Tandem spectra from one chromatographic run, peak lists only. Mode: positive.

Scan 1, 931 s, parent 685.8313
top, > 70 %:
428.970
high, 30–70 %:
668.370 343.147
mid, 10–30 %:
429.897 405.217 293.149 666.504 423.490 227.804 625.491 515.338 497.428 383.244 669.414 509.272 355.010 591.928 344.033 409.209 667.547 514.273 677.179 557.460 309.316 431.088 310.209 283.066 355.205 491.398 267.052 654.584 491.238 517.272 493.163 615.423 649.317

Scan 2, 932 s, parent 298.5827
top, > 70 %:
279.268 281.093 161.053
high, 30–70 %:
280.115 279.022 257.239 250.992 263.161 241.054 267.334 200.988 282.178 244.147
mid, 10–30 %:
137.147 133.115 235.209 261.959 252.959 171.022 192.022 237.110 212.865 221.147 245.278 199.022 186.241 261.270
low, ≤ 10 %:
254.146 182.114

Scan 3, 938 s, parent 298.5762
top, > 70 %:
279.288 278.191 280.254 262.898
high, 30–70 %:
253.053 270.272 100.084 175.133 281.183 195.116 238.176 152.966
mid, 10–30 %:
235.178 147.113 177.074 254.272 278.803 279.779 102.116 191.083
low, ≤ 10 %:
243.115 198.991 186.110 282.173 264.330 219.111 189.198

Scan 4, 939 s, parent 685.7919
top, > 70 %:
429.096
high, 30–70 %:
615.447 430.040 668.405
mid, 10–30 %:
616.396 669.344 354.972 667.212 515.369 430.990 683.371 307.249 405.213 674.494 513.241 298.955 671.777
low, ≤ 10 %:
268.935 358.957 431.944 428.489 585.279 356.094 365.088 371.165 311.256 502.494 617.310 457.241 611.197 481.529 599.340 427.199 667.392 632.803 266.053

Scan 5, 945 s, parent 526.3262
top, > 70 %:
509.326 327.147
high, 30–70 %:
510.306
mid, 10–30 %:
507.353 328.143
low, ≤ 10 %:
508.384 283.128 221.054 315.152 466.347 479.417 465.313 421.299 227.091 311.191 284.085 270.299 176.954 490.378 271.070 481.178 492.379 412.363 507.964 331.963 308.800 239.095 189.072 274.241 506.773 339.197 426.339 161.019 506.397 439.398 365.159

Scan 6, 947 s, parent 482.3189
top, > 70 %:
465.300
high, 30–70 %:
283.126
mid, 10–30 %:
466.267 463.339
low, ≤ 10 %:
227.147 284.131 355.244 177.130 464.163 256.224 295.172 462.304 453.321 399.132 435.282 442.241 239.162 407.306

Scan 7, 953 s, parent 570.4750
top, > 70 %:
371.169 553.320
mid, 10–30 %:
554.385 372.183
low, ≤ 10 %:
177.050 552.308 221.121 283.096 551.385 327.122 271.054 552.463 555.386 415.223 328.127 315.269 550.324 509.326 409.362 365.084 227.168 560.721 323.383 561.319 353.116 475.117 465.329 264.963 383.287 283.343 336.272 370.846 351.022 335.032 535.156 520.616

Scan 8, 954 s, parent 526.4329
top, > 70 %:
327.163 509.286
mid, 10–30 %:
510.331 507.363 328.186
low, ≤ 10 %:
283.175 508.385 256.201 177.003 399.205 309.145 314.978 329.177 239.193 508.072 479.279 227.150 265.120 284.177 303.065 302.252 508.618 481.465 260.133 222.169 311.214 286.158 315.300 400.182 266.042 301.179 506.227 496.309 220.816 259.290 494.384

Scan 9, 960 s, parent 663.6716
top, > 70 %:
607.301 551.297
high, 30–70 %:
608.302 552.268
mid, 10–30 %:
495.296 496.271
low, ≤ 10 %:
553.218 284.342 497.268 651.100 489.340 269.261 543.381 644.382 609.351 311.229 607.760 645.400 283.215 281.294 543.551 646.331 623.169 501.460 227.174 643.309 549.376 321.216 429.382

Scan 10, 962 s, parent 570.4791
top, > 70 %:
371.176 553.329
mid, 10–30 %:
554.313 551.302 372.198 177.097
low, ≤ 10 %:
283.249 353.109 560.787 552.315 327.212 323.213 221.110 314.948 284.218 465.364 550.686 265.105 552.507 397.236 552.750 511.201 316.204 281.157 471.348 425.382 315.265 300.141 383.155 309.194 435.755 560.339 373.171 314.131 197.022 270.851

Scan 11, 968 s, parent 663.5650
top, > 70 %:
607.292 551.301
mid, 10–30 %:
552.265 608.291 495.280 496.300
low, ≤ 10 %:
543.362 489.311 650.859 645.173 490.385 551.852 497.312 651.112 311.200 283.295 269.274 661.456 651.976 544.299 549.311 553.167 449.215 647.316 321.897 501.381 233.066 447.185 291.195 423.741 471.175 284.315 650.359 468.834 465.290 609.388

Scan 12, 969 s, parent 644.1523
top, > 70 %:
309.311
high, 30–70 %:
625.294 459.211
mid, 10–30 %:
307.234 310.365 233.152 626.233 415.248 631.353 627.438 281.304
low, ≤ 10 %:
295.268 308.205 343.202 583.296 626.400 609.476 615.180 257.150 540.991 256.252 632.294 450.298 291.151 574.899 598.370 451.427 481.086 354.399 447.304 483.142 311.152 464.894 502.429 486.053 283.267

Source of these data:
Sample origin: Fungi
MS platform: amaZon X
Preparation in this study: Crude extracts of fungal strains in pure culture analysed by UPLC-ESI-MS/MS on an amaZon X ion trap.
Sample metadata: method: UPLC-ESI-MS/MS, amaZon X; setting: root endosphere isolate; material: crude extract of pure fungal culture
Title: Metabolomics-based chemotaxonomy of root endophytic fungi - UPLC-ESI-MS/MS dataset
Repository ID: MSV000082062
